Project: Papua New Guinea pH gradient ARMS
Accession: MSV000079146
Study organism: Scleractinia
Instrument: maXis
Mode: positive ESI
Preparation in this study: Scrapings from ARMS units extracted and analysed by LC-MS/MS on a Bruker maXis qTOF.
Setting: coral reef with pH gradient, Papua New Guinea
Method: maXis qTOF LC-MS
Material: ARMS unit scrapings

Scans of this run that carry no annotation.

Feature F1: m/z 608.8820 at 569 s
No.	ProductMz	Abund %
1	200.9500	100
2	336.9283	75
3	226.9538	24
4	268.9466	24
5	404.9133	19
6	281.1730	17
7	270.9854	16
8	504.7961	16
9	606.3600	16
10	265.9573	16
11	307.2115	16
12	545.0688	15
13	472.8967	15
14	540.8998	14
15	227.9680	14
16	447.8824	14
17	158.9646	14
18	243.9410	13
19	605.4194	13
20	333.8464	12
21	337.9241	12
22	406.1129	11
23	149.0546	11
24	448.9444	11
25	437.1859	11
26	557.8835	11
27	378.9046	10
28	430.9167	10
29	405.9135	10
30	583.8681	10
31	405.1229	9
32	401.9406	9
33	542.1873	9
34	123.0372	7
35	337.2404	6
36	94.0860	6

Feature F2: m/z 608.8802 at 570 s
No.	ProductMz	Abund %
1	200.9522	100
2	336.9289	18
3	158.9652	15
4	337.9416	14
5	226.9511	12
6	129.9935	12
7	404.9113	10
8	249.1633	9
9	475.3983	9
10	607.2900	9
11	326.1992	9
12	352.9210	9
13	201.9430	9
14	381.3083	9
15	184.0730	8
16	256.2293	8
17	174.9572	8
18	235.1224	8
19	271.9980	8
20	329.2363	8
21	476.1016	8
22	606.9075	8
23	305.0763	8
24	393.2927	8
25	270.9749	8
26	310.9239	8
27	391.1132	7
28	122.9486	7
29	350.0815	7
30	338.8422	7
31	378.9238	7
32	202.9511	7
33	266.0085	7
34	268.9377	7
35	524.3597	7
36	363.2924	7

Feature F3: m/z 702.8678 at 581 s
No.	ProductMz	Abund %
1	226.9526	100
2	362.9295	41
3	294.9413	11
4	364.9409	7
5	432.9216	6
6	294.8653	5
7	430.9143	5
8	359.1830	5
9	450.8581	5
10	259.9106	5
11	228.9537	5
12	498.8816	5
13	700.3672	5
14	200.9556	4
15	437.1916	4
16	424.8996	4
17	431.9120	4
18	568.9105	4
19	216.9212	4
20	232.9439	4
21	357.1566	4
22	158.9657	4
23	498.9172	4
24	296.9365	4
25	666.9651	4
26	191.0733	4
27	572.8477	4
28	217.0971	3
29	505.9027	3
30	551.8894	3
31	494.2163	3
32	631.3176	3
33	265.9613	3
34	575.1984	3
35	359.8697	3
36	618.7991	3

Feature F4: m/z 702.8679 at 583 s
No.	ProductMz	Abund %
1	226.9530	100
2	362.9298	31
3	294.9393	13
4	158.9656	13
5	430.9078	9
6	227.9579	8
7	621.8331	6
8	295.9533	5
9	303.1590	5
10	498.8242	5
11	421.9003	5
12	603.3914	5
13	455.2469	4
14	175.0346	4
15	427.8669	4
16	634.8934	4
17	297.9802	4
18	381.2953	4
19	529.8918	4
20	701.0605	4
21	500.8353	4
22	566.8859	4
23	413.1553	3
24	363.9323	3
25	565.9528	3
26	216.9800	3
27	378.9323	3
28	498.9016	3
29	200.9533	3
30	296.9504	3
31	353.9147	3
32	618.3789	3
33	700.4495	3
34	335.2820	3
35	582.8900	3
36	663.9213	3

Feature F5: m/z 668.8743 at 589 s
No.	ProductMz	Abund %
1	226.9577	100
2	498.9025	49
3	430.9178	27
4	200.9530	27
5	158.9644	24
6	362.9314	23
7	566.8979	20
8	451.2280	18
9	227.9623	18
10	265.9648	17
11	667.2242	16
12	447.9197	16
13	396.8810	15
14	465.2146	14
15	336.9241	13
16	609.8977	13
17	605.8889	13
18	363.9304	13
19	532.3657	13
20	305.1740	12
21	394.8995	12
22	462.8856	12
23	533.3856	12
24	431.9043	12
25	532.9858	12
26	355.0819	11
27	582.8820	11
28	472.9071	11
29	464.9002	10
30	634.8649	10
31	418.9091	10
32	530.8400	10
33	575.9120	10
34	400.8954	9
35	466.2314	9
36	404.9061	9

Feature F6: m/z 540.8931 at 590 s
No.	ProductMz	Abund %
1	200.9531	100
2	226.9538	32
3	243.9409	21
4	282.2750	19
5	476.3762	13
6	174.9523	12
7	265.9571	12
8	135.0013	12
9	201.9548	12
10	265.2662	12
11	306.9081	12
12	137.0532	11
13	175.9540	11
14	303.3067	11
15	538.6479	11
16	336.9297	11
17	373.1150	10
18	283.2926	10
19	129.9879	10
20	267.1105	10
21	300.3027	10
22	539.3444	10
23	197.9783	9
24	270.2781	9
25	244.9802	9
26	374.1806	9
27	251.1677	9
28	499.2844	8
29	158.9671	8
30	300.2471	8
31	283.2524	7
32	184.0734	7
33	207.1407	7
34	539.3531	7
35	202.9515	7
36	330.8387	6

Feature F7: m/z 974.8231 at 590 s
No.	ProductMz	Abund %
1	226.9505	100
2	430.9093	84
3	566.8889	65
4	634.8815	45
5	498.9072	40
6	362.9248	34
7	158.9636	29
8	702.8629	21
9	90.9808	21
10	500.9044	20
11	227.9451	19
12	639.3816	19
13	897.8304	19
14	294.9383	18
15	934.8914	18
16	309.2135	17
17	703.8799	17
18	431.9330	17
19	569.5496	15
20	636.8745	15
21	200.9548	15
22	769.5593	14
23	948.9941	14
24	242.9235	13
25	310.9166	13
26	364.9376	13
27	472.9033	13
28	363.9422	13
29	880.8329	12
30	830.8611	12
31	936.7964	12
32	499.9094	12
33	570.9182	12
34	790.4575	12
35	634.8154	11
36	676.8467	11

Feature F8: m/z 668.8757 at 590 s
No.	ProductMz	Abund %
1	226.9508	100
2	158.9658	29
3	362.9272	27
4	430.9130	21
5	207.1349	19
6	360.1403	18
7	327.8951	18
8	462.9974	17
9	488.8713	17
10	498.8947	16
11	242.0114	16
12	665.4628	16
13	216.9908	15
14	431.9047	15
15	451.1566	15
16	200.9487	14
17	462.8790	14
18	391.3226	14
19	470.9189	14
20	473.8992	13
21	294.9668	13
22	485.0681	12
23	532.3984	12
24	653.5037	12
25	666.9319	12
26	489.8663	12
27	242.9224	12
28	553.9184	12
29	396.9012	11
30	301.1443	11
31	460.9143	11
32	464.8492	11
33	465.9354	11
34	279.2407	11
35	465.2182	11
36	603.4328	11

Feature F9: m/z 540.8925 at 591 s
No.	ProductMz	Abund %
1	200.9528	100
2	90.9771	13
3	158.9617	12
4	337.1381	12
5	242.9331	11
6	254.2809	11
7	264.1331	11
8	284.3153	11
9	539.3273	11
10	295.0148	10
11	338.2865	10
12	255.1194	10
13	176.1151	10
14	336.9273	9
15	185.8925	9
16	202.9913	9
17	243.9438	9
18	300.2885	9
19	419.2804	8
20	252.2659	8
21	285.2998	8
22	524.5342	8
23	197.9756	8
24	434.8838	8
25	539.2719	8
26	497.2722	8
27	537.5033	8
28	253.8812	8
29	378.9192	8
30	538.2187	8
31	224.0480	7
32	226.9496	7
33	282.2754	7
34	304.9901	7
35	323.1412	7
36	352.8172	7

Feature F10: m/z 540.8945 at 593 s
No.	ProductMz	Abund %
1	200.9516	100
2	226.9512	34
3	300.2903	24
4	135.0014	13
5	503.3260	12
6	257.0493	10
7	282.2777	10
8	332.2592	10
9	158.9671	9
10	320.8628	9
11	129.9853	9
12	325.1656	9
13	466.9499	9
14	443.2400	8
15	475.3951	8
16	346.9282	8
17	423.3735	8
18	501.3902	8
19	123.9417	7
20	393.1871	7
21	293.2025	7
22	336.9188	7
23	270.8936	7
24	244.8308	7
25	301.2964	7
26	310.9342	7
27	314.9936	7
28	226.9018	6
29	337.9095	6
30	130.9851	6
31	202.9856	6
32	378.9230	5
33	488.1017	5
34	538.6111	5
35	227.1597	5
36	503.8128	4

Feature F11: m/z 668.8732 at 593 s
No.	ProductMz	Abund %
1	226.9522	100
2	362.9259	39
3	498.9009	29
4	158.9622	28
5	530.8491	22
6	430.9165	15
7	249.1783	14
8	347.1803	14
9	99.0789	13
10	235.1365	13
11	378.9540	13
12	601.4888	13
13	201.9548	12
14	332.9162	12
15	537.1480	12
16	328.9302	12
17	623.4445	12
18	306.2078	12
19	326.9049	11
20	603.3645	11
21	363.9385	11
22	636.8882	11
23	599.2457	10
24	614.8331	10
25	431.9333	10
26	236.1311	10
27	660.8454	10
28	249.1532	10
29	378.9117	10
30	465.2259	10
31	467.1907	10
32	370.8888	10
33	474.9006	10
34	566.8839	10
35	456.3287	9
36	462.8846	9

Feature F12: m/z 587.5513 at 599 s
No.	ProductMz	Abund %
1	587.5482	100
2	226.9546	60
3	336.9357	34
4	158.9674	23
5	200.9524	23
6	406.9027	17
7	433.3446	15
8	563.0085	14
9	250.8835	13
10	400.1306	13
11	487.4064	13
12	585.4536	12
13	164.9233	12
14	527.3401	12
15	174.0818	12
16	243.9417	12
17	585.2962	12
18	227.9669	11
19	129.9891	11
20	420.1440	11
21	559.1337	11
22	216.9230	10
23	411.2216	10
24	179.9706	10
25	263.1600	10
26	410.8625	10
27	476.8752	9
28	512.4200	9
29	585.8163	9
30	453.2127	9
31	582.1660	8
32	385.1305	8
33	419.1574	8
34	404.9220	7
35	585.2240	6

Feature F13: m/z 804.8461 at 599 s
No.	ProductMz	Abund %
1	226.9508	100
2	362.9220	46
3	430.9213	37
4	158.9669	25
5	498.8997	24
6	532.3747	23
7	531.8926	22
8	598.8405	21
9	558.8702	21
10	227.9604	20
11	568.9011	20
12	770.8514	20
13	228.9566	19
14	647.9135	19
15	432.9289	18
16	666.8384	18
17	801.5965	18
18	706.8807	17
19	472.9021	17
20	802.3179	17
21	787.8568	16
22	378.8953	16
23	464.8914	16
24	702.8546	16
25	446.9093	15
26	344.1457	15
27	608.8658	15
28	670.7242	15
29	460.3327	15
30	634.8755	14
31	249.8978	14
32	463.9350	14
33	265.9481	14
34	540.8804	14
35	599.0255	14
36	800.2842	14

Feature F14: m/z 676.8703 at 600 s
No.	ProductMz	Abund %
1	404.9157	100
2	336.9251	88
3	200.9512	63
4	226.9526	41
5	362.9211	22
6	474.9381	22
7	572.3278	19
8	401.9294	18
9	619.3677	18
10	430.9220	17
11	304.9803	16
12	469.9384	16
13	129.9918	16
14	201.9552	16
15	406.9527	15
16	159.9677	14
17	242.9224	14
18	540.8902	14
19	158.9651	14
20	183.2027	13
21	651.8883	13
22	305.1193	13
23	472.9072	13
24	305.1819	12
25	402.9427	12
26	405.9227	12
27	593.3471	12
28	234.9922	12
29	431.9271	12
30	659.0214	12
31	675.3629	12
32	238.1481	11
33	265.9657	11
34	537.4904	11
35	537.0245	11
36	617.5414	11

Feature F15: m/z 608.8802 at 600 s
No.	ProductMz	Abund %
1	336.9270	100
2	200.9526	57
3	226.9525	51
4	265.9641	43
5	404.9210	42
6	472.8894	23
7	294.9380	22
8	270.9817	22
9	430.9164	19
10	515.8791	17
11	405.9299	16
12	326.0604	14
13	382.3016	14
14	98.1009	14
15	434.8803	13
16	516.9057	13
17	402.9395	13
18	474.8061	13
19	544.9073	12
20	249.1505	12
21	446.8630	12
22	607.3220	11
23	379.9432	11
24	446.9193	11
25	447.9077	11
26	454.3504	11
27	459.4253	11
28	538.4136	11
29	158.9599	10
30	401.9283	10
31	247.2036	9
32	364.9307	9
33	239.9666	9
34	268.9392	9
35	338.9352	9
36	243.9383	9

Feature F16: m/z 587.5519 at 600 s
No.	ProductMz	Abund %
1	587.5469	100
2	226.9532	40
3	200.9501	25
4	404.9274	11
5	169.1213	10
6	459.2973	10
7	554.8896	10
8	324.2733	10
9	434.8969	10
10	474.8885	10
11	476.0254	10
12	585.4475	10
13	182.0302	9
14	387.2437	9
15	315.1849	9
16	336.9117	9
17	158.9650	9
18	499.3433	9
19	265.9641	9
20	237.1449	9
21	517.4488	9
22	585.2292	9
23	449.2615	8
24	519.2385	8
25	582.9318	8
26	585.4813	8
27	244.9433	8
28	519.3746	8
29	230.9855	8
30	365.2730	8
31	362.9261	8
32	583.1000	8
33	431.2483	7
34	451.2590	7
35	329.2341	7
36	302.1889	7

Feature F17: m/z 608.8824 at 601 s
No.	ProductMz	Abund %
1	200.9554	100
2	226.9534	24
3	336.9288	17
4	158.9622	15
5	268.9433	13
6	214.0092	10
7	270.9793	9
8	201.9660	9
9	594.3825	9
10	159.9683	8
11	248.0784	8
12	393.3066	8
13	514.8854	8
14	90.9757	8
15	129.9878	8
16	498.9274	8
17	271.9838	8
18	400.1854	7
19	516.9621	7
20	239.9584	7
21	106.9519	7
22	203.0634	7
23	278.1726	7
24	607.3729	6
25	265.9664	6
26	405.8506	6
27	562.4794	6
28	571.2784	6
29	563.4285	6
30	203.2506	6
31	606.9028	6
32	242.9177	6
33	249.1735	6
34	468.8425	5
35	310.9309	5
36	541.3984	5

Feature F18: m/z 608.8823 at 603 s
No.	ProductMz	Abund %
1	200.9525	100
2	226.9515	37
3	336.9274	31
4	362.9249	17
5	201.9566	17
6	159.9724	17
7	337.9901	14
8	227.9617	11
9	219.9530	11
10	446.8849	11
11	158.9623	10
12	299.0002	10
13	465.9055	9
14	144.9311	9
15	338.1694	9
16	474.8444	9
17	137.0603	8
18	228.9510	8
19	378.9172	8
20	197.9771	8
21	608.8817	8
22	265.9569	8
23	379.2524	8
24	542.3172	7
25	300.2955	7
26	338.9274	7
27	606.4141	7
28	480.9438	7
29	371.1917	6
30	270.0853	6
31	352.8920	6
32	606.7081	6
33	135.0014	6
34	249.1721	6
35	294.9465	6
36	584.8978	6

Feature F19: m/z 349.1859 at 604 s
No.	ProductMz	Abund %
1	349.1847	100
2	230.0655	19
3	211.9827	18
4	114.0269	17
5	253.0595	13
6	279.1499	13
7	298.1083	12
8	129.9843	12
9	178.0105	12
10	289.1398	12
11	226.0414	12
12	276.1918	12
13	291.1160	11
14	140.1336	10
15	148.9787	9
16	293.1365	8
17	236.1271	7
18	138.0938	6

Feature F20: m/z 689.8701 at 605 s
No.	ProductMz	Abund %
1	226.9517	100
2	430.9233	34
3	420.8849	30
4	540.8898	29
5	336.9579	23
6	659.4371	22
7	336.9279	19
8	608.7175	19
9	153.0532	18
10	647.8821	18
11	460.1741	18
12	352.9046	17
13	490.4024	17
14	362.9301	17
15	328.7163	16
16	406.1197	16
17	317.0977	15
18	401.9274	15
19	472.9009	15
20	486.9006	15
21	560.3240	15
22	687.4639	14
23	200.9486	14
24	687.4273	14
25	377.2501	13
26	557.1017	13
27	474.0711	12
28	353.8860	12
29	404.9217	12
30	608.8600	12
31	620.4101	12
32	639.3445	12
33	284.8885	12
34	610.9340	12
35	294.9308	11
36	353.9309	11

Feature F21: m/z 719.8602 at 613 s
No.	ProductMz	Abund %
1	226.9523	100
2	362.9228	48
3	310.9294	44
4	243.9437	41
5	378.9155	36
6	242.9256	32
7	158.9620	31
8	294.9406	28
9	430.9160	28
10	404.9208	23
11	361.3248	22
12	446.9036	22
13	175.1293	20
14	228.9608	19
15	243.0971	19
16	312.9353	19
17	472.9281	19
18	608.8787	19
19	200.9549	17
20	311.9442	17
21	265.9581	17
22	673.9064	17
23	420.8849	17
24	635.8311	17
25	275.0804	16
26	284.3566	16
27	448.9460	16
28	255.9793	16
29	309.9815	16
30	245.9446	15
31	606.9160	15
32	227.9558	15
33	583.3990	15
34	45.9788	14
35	407.2140	14
36	434.8936	14

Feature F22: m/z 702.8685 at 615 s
No.	ProductMz	Abund %
1	226.9518	100
2	362.9252	23
3	158.9643	14
4	430.9146	10
5	294.9354	10
6	227.9544	7
7	498.9078	5
8	363.9279	4
9	295.0042	3
10	295.9372	3
11	447.8904	3
12	489.3459	3
13	499.3642	3
14	699.9694	2
15	364.9290	2
16	425.3331	2
17	302.9843	2
18	116.0122	2
19	281.9542	2
20	380.9476	2
21	129.9869	2
22	423.9589	2
23	152.1464	2
24	200.9462	2
25	242.9285	2
26	449.1169	2
27	527.3452	2
28	519.8767	2
29	635.3667	2
30	434.8750	2
31	301.2132	2
32	496.8457	2

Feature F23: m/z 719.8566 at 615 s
No.	ProductMz	Abund %
1	226.9508	100
2	243.9397	42
3	158.9641	32
4	242.9325	27
5	362.9276	21
6	311.9223	20
7	227.9533	20
8	472.8939	19
9	394.2964	17
10	598.8847	17
11	378.9114	17
12	107.9682	17
13	200.9489	17
14	311.0076	17
15	429.8348	17
16	542.9193	17
17	163.0401	16
18	244.9223	16
19	270.9786	16
20	699.4193	16
21	559.2988	15
22	294.9324	15
23	297.0175	15
24	310.9257	15
25	354.9018	15
26	336.9222	14
27	447.8958	14
28	608.8662	14
29	117.0865	14
30	469.9128	14
31	473.8945	14
32	533.3030	14
33	363.9300	14
34	437.2646	13
35	363.2171	13
36	396.8891	13

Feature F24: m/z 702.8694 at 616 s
No.	ProductMz	Abund %
1	226.9520	100
2	362.9265	36
3	158.9630	19
4	294.9379	15
5	430.9139	12
6	566.8953	6
7	227.9562	5
8	336.9256	4
9	442.3687	4
10	401.9560	3
11	364.9371	3
12	200.9489	3
13	336.9512	3
14	634.4136	3
15	363.9299	3
16	324.2758	3
17	409.2305	3
18	585.0845	3
19	277.1691	2
20	475.3380	2
21	567.8878	2
22	502.9029	2
23	296.9351	2
24	598.8698	2
25	699.1452	2
26	265.9633	2
27	294.8195	2
28	563.8353	2
29	592.8411	2
30	621.5220	2
31	250.1559	2
32	276.9240	2
33	421.9859	2
34	452.3108	2
35	684.0775	2

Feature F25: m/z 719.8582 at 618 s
No.	ProductMz	Abund %
1	226.9514	100
2	430.9097	44
3	158.9642	39
4	243.9386	30
5	472.9162	29
6	446.9014	29
7	379.9035	25
8	362.9315	23
9	310.9270	22
10	311.9275	17
11	242.9240	17
12	495.3699	16
13	201.1552	16
14	242.9375	16
15	349.2263	15
16	519.1331	15
17	532.8530	15
18	349.1557	15
19	379.0546	15
20	404.9155	14
21	184.0761	14
22	340.3979	14
23	224.9812	13
24	419.7693	13
25	592.9332	13
26	320.8484	13
27	449.3449	13
28	257.2407	13
29	378.9242	13
30	683.5317	13
31	514.9156	12
32	322.0651	12
33	353.9319	12
34	540.8857	12
35	463.8927	12
36	466.5197	12

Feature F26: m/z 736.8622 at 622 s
No.	ProductMz	Abund %
1	226.9504	100
2	498.8994	54
3	430.9137	42
4	158.9630	37
5	566.8887	35
6	530.8604	32
7	362.9221	29
8	634.8774	21
9	294.9493	19
10	243.9343	18
11	391.2000	18
12	173.0775	17
13	367.0615	16
14	394.9681	16
15	587.5661	16
16	472.9026	15
17	395.9061	15
18	502.9189	15
19	558.8607	14
20	637.0930	14
21	445.2321	14
22	200.9517	14
23	326.8899	14
24	380.9006	14
25	397.2020	14
26	437.1644	13
27	536.3402	13
28	494.5546	13
29	600.8632	13
30	432.9345	13
31	242.9221	13
32	259.9189	13
33	431.9165	13
34	236.0573	12
35	476.9403	12
36	499.9243	12

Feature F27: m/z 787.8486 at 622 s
No.	ProductMz	Abund %
1	226.9506	100
2	379.9137	50
3	362.9344	40
4	447.9046	33
5	200.9517	29
6	243.9440	28
7	265.9647	27
8	311.9324	24
9	430.9195	24
10	537.9189	24
11	158.9619	23
12	393.3166	22
13	294.9309	22
14	380.9240	21
15	352.9062	20
16	540.8837	20
17	421.0787	20
18	667.8634	20
19	270.9751	19
20	523.2897	19
21	380.9706	18
22	336.9217	17
23	608.5073	17
24	419.3571	17
25	583.8970	17
26	363.9378	16
27	310.9091	15
28	444.9298	15
29	785.4621	15
30	312.9090	15
31	378.9117	15
32	379.0192	15
33	532.8431	15
34	242.9438	14
35	420.8827	14
36	651.8504	14

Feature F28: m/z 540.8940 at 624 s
No.	ProductMz	Abund %
1	200.9511	100
2	158.9637	27
3	226.9559	23
4	297.1788	14
5	133.9927	14
6	268.9415	13
7	270.9884	13
8	130.9872	12
9	255.0492	12
10	295.1855	11
11	129.9873	11
12	160.9706	11
13	197.9838	11
14	426.3431	11
15	201.0112	11
16	135.0059	10
17	147.9946	10
18	232.9824	10
19	497.3250	10
20	272.9083	10
21	401.2942	9
22	538.5276	9
23	377.2162	9
24	443.9192	9
25	227.9431	9
26	265.9533	9
27	271.0605	9
28	380.9437	8
29	336.9113	8
30	368.8217	8
31	255.2654	7
32	336.9441	6
33	486.7831	6
34	357.1740	5
35	160.0327	4

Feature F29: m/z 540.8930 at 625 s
No.	ProductMz	Abund %
1	200.9532	100
2	226.9536	37
3	158.9629	16
4	106.9492	12
5	538.3298	12
6	295.1517	12
7	135.0072	11
8	132.9651	10
9	200.0814	10
10	129.9851	10
11	284.2987	10
12	242.0054	9
13	336.9337	9
14	140.1437	9
15	197.9813	9
16	132.9857	8
17	135.0292	8
18	311.2925	8
19	337.0250	8
20	538.6071	8
21	519.3831	7
22	224.0004	7
23	228.9691	6
24	282.2856	6
25	539.2861	6
26	175.9568	6
27	266.9644	6
28	281.3067	6
29	283.1522	6
30	380.9287	6
31	397.8934	6
32	246.9030	6
33	201.0933	5
34	279.0548	5
35	252.1972	4
36	230.9217	3

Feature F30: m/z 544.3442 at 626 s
No.	ProductMz	Abund %
1	544.3402	100
2	226.9534	5
3	264.0388	4
4	334.9340	4
5	205.0433	4
6	170.9711	4
7	511.3356	4
8	223.9908	4
9	279.0574	4
10	483.3337	3
11	200.9534	3
12	281.0057	3
13	426.0839	3
14	541.3851	3
15	513.4078	3
16	135.0031	3
17	315.9156	3
18	542.4877	3
19	536.5938	3
20	306.1794	3
21	259.0278	3
22	343.2233	3
23	246.1462	3
24	265.9665	3
25	542.5295	2
26	125.9369	2
27	166.0703	2
28	270.9850	2
29	249.1811	2
30	200.9647	2
31	540.5797	2
32	536.4878	1

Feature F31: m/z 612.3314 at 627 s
No.	ProductMz	Abund %
1	544.3376	100
2	545.3461	46
3	200.9475	26
4	546.3577	14
5	609.4012	14
6	226.9517	13
7	158.9644	13
8	336.9243	10
9	184.8868	9
10	413.2865	9
11	385.8651	8
12	270.9779	8
13	609.7255	7
14	408.8923	7
15	294.9531	6
16	195.0042	6
17	106.9531	6
18	548.4930	6
19	610.1580	6
20	135.0034	6
21	252.9050	6
22	209.0812	6
23	328.8936	6
24	549.1225	6
25	585.5129	6
26	587.3298	6
27	593.6554	6
28	264.9224	5
29	337.9200	5
30	331.1496	5
31	545.6211	5
32	242.1225	5
33	409.1137	5
34	546.4349	5
35	129.9914	5
36	279.0442	5

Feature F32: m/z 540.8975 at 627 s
No.	ProductMz	Abund %
1	200.9528	100
2	158.9608	19
3	129.9871	18
4	132.9900	18
5	197.9772	16
6	226.9479	14
7	334.0168	14
8	354.1973	13
9	177.0749	12
10	265.9600	11
11	270.0259	11
12	270.9751	11
13	267.0010	11
14	143.9502	11
15	472.8897	11
16	249.1622	10
17	201.9630	10
18	252.9778	10
19	142.9348	9
20	239.9566	9
21	266.9638	9
22	253.0285	8
23	536.8474	5
24	539.2386	5

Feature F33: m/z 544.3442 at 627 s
No.	ProductMz	Abund %
1	544.3405	100
2	135.0026	10
3	200.9552	7
4	135.1074	5
5	202.9894	5
6	541.0189	5
7	286.1767	4
8	226.9474	4
9	271.1747	4
10	310.9124	4
11	273.1874	4
12	523.1618	3
13	252.0131	3
14	280.0455	3
15	298.9099	3
16	359.1545	3
17	530.5391	3
18	293.1404	3
19	312.0434	3
20	305.1649	3
21	427.1729	3
22	147.9968	3
23	201.9632	3
24	362.8488	3
25	162.9458	3
26	225.0047	3
27	158.9628	3
28	498.3455	3
29	223.9960	3
30	497.3686	3
31	541.5282	3
32	542.4965	3
33	202.9526	3
34	542.1350	3
35	343.2193	2
36	299.1543	2

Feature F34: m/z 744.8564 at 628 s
No.	ProductMz	Abund %
1	226.9513	100
2	472.9042	57
3	404.9186	43
4	540.8900	39
5	336.9294	30
6	469.9150	26
7	362.9319	25
8	364.9428	23
9	430.9209	20
10	338.9814	20
11	357.1546	19
12	608.8770	19
13	612.3381	19
14	265.9626	19
15	680.3163	18
16	435.0860	18
17	158.9670	16
18	182.9784	16
19	376.1804	16
20	585.8688	16
21	333.9402	15
22	401.9493	15
23	475.1727	15
24	498.8917	15
25	687.4225	15
26	742.4775	15
27	515.8859	14
28	336.9911	14
29	545.3451	14
30	545.1279	14
31	468.8989	14
32	566.8821	14
33	401.9229	13
34	227.9577	13
35	294.9388	13
36	613.4310	13

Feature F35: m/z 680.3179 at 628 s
No.	ProductMz	Abund %
1	544.3391	100
2	226.9540	66
3	336.9272	49
4	200.9538	39
5	158.9657	30
6	545.3464	29
7	447.8940	26
8	341.1430	17
9	270.9752	16
10	456.8335	15
11	540.8707	15
12	432.8763	15
13	636.4448	15
14	271.9783	14
15	641.8282	14
16	294.9388	13
17	546.3478	13
18	612.8938	12
19	431.1266	12
20	511.9428	12
21	540.2692	12
22	276.9435	11
23	320.8656	11
24	462.9878	11
25	268.9486	11
26	408.8718	11
27	362.9266	11
28	378.9337	11
29	405.9234	11
30	160.9678	10
31	319.2314	10
32	446.9005	10
33	286.0420	10
34	413.2457	10
35	677.4378	10
36	216.9200	10

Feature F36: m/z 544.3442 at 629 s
No.	ProductMz	Abund %
1	544.3395	100
2	135.0056	22
3	226.9588	14
4	363.1369	10
5	457.8250	10
6	321.8751	9
7	521.2062	8
8	196.0392	8
9	502.5035	8
10	158.9629	8
11	252.8731	7
12	279.0539	7
13	227.9847	6
14	343.2266	6
15	200.9543	6
16	339.9420	6
17	535.4413	5
18	542.2462	5
19	533.8951	4
20	362.9321	3
21	265.9565	3

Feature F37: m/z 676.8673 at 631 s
No.	ProductMz	Abund %
1	404.9150	100
2	226.9497	93
3	336.9241	67
4	158.9613	38
5	472.9061	33
6	200.9484	29
7	265.9633	29
8	88.8817	24
9	402.9288	22
10	270.9742	22
11	421.2203	22
12	473.8955	21
13	573.3763	21
14	227.9662	20
15	511.9236	19
16	379.9213	19
17	420.8773	19
18	106.9487	19
19	473.9664	19
20	589.3071	19
21	242.9270	18
22	433.9069	18
23	197.9998	18
24	294.9439	18
25	333.9518	18
26	430.9080	18
27	174.1180	17
28	437.1892	17
29	544.3137	17
30	516.8887	17
31	227.9452	16
32	471.0074	16
33	257.1215	16
34	605.8965	16
35	561.1431	15
36	310.9292	15

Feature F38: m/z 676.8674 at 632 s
No.	ProductMz	Abund %
1	336.9216	100
2	226.9521	55
3	404.9178	43
4	430.9073	37
5	472.8989	36
6	158.9639	30
7	362.9163	30
8	200.9549	27
9	294.9431	26
10	401.9427	24
11	406.9557	22
12	266.9681	21
13	540.9019	21
14	498.9913	20
15	268.9418	20
16	583.8924	17
17	544.3445	17
18	362.9326	16
19	474.8185	16
20	336.6560	15
21	364.2083	15
22	642.4100	15
23	338.9494	15
24	476.9501	15
25	612.3135	15
26	201.9549	14
27	401.9767	14
28	469.9221	14
29	541.9003	14
30	674.4262	14
31	337.9273	13
32	265.9670	13
33	362.9442	13
34	515.8774	13
35	333.9557	13
36	379.9151	13

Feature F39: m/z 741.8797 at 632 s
No.	ProductMz	Abund %
1	226.9499	100
2	158.9650	57
3	265.9647	51
4	404.9139	41
5	336.9260	39
6	362.9269	31
7	294.9393	30
8	200.9506	28
9	437.3320	20
10	573.2933	20
11	498.8980	20
12	430.9096	19
13	708.8201	19
14	407.8756	16
15	692.8881	16
16	266.9676	15
17	381.2939	15
18	647.0945	15
19	694.8854	15
20	556.8595	15
21	158.9898	14
22	285.0777	14
23	433.2254	14
24	472.8906	14
25	378.1991	14
26	503.4022	14
27	441.9135	13
28	447.9117	13
29	505.3375	13
30	506.3535	13
31	436.9865	13
32	405.9046	12
33	242.9265	12
34	364.9454	12
35	494.5512	12
36	634.8710	12

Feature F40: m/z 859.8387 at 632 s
No.	ProductMz	Abund %
1	226.9508	100
2	430.9169	34
3	608.8896	31
4	362.9273	28
5	651.8886	26
6	498.8936	24
7	499.9120	21
8	393.3057	18
9	313.0329	18
10	227.9554	17
11	793.3199	17
12	265.9600	16
13	584.8835	15
14	235.1445	14
15	519.5145	14
16	718.8857	14
17	483.0718	14
18	840.6481	14
19	465.2191	13
20	542.9478	13
21	566.8794	13
22	567.8699	13
23	741.8833	13
24	790.6876	13
25	294.9363	13
26	494.5866	13
27	515.8784	13
28	546.8408	13
29	709.3024	13
30	790.5569	13
31	243.9411	12
32	408.4908	12
33	523.8919	12
34	634.8560	12
35	404.8988	12
36	431.9174	12
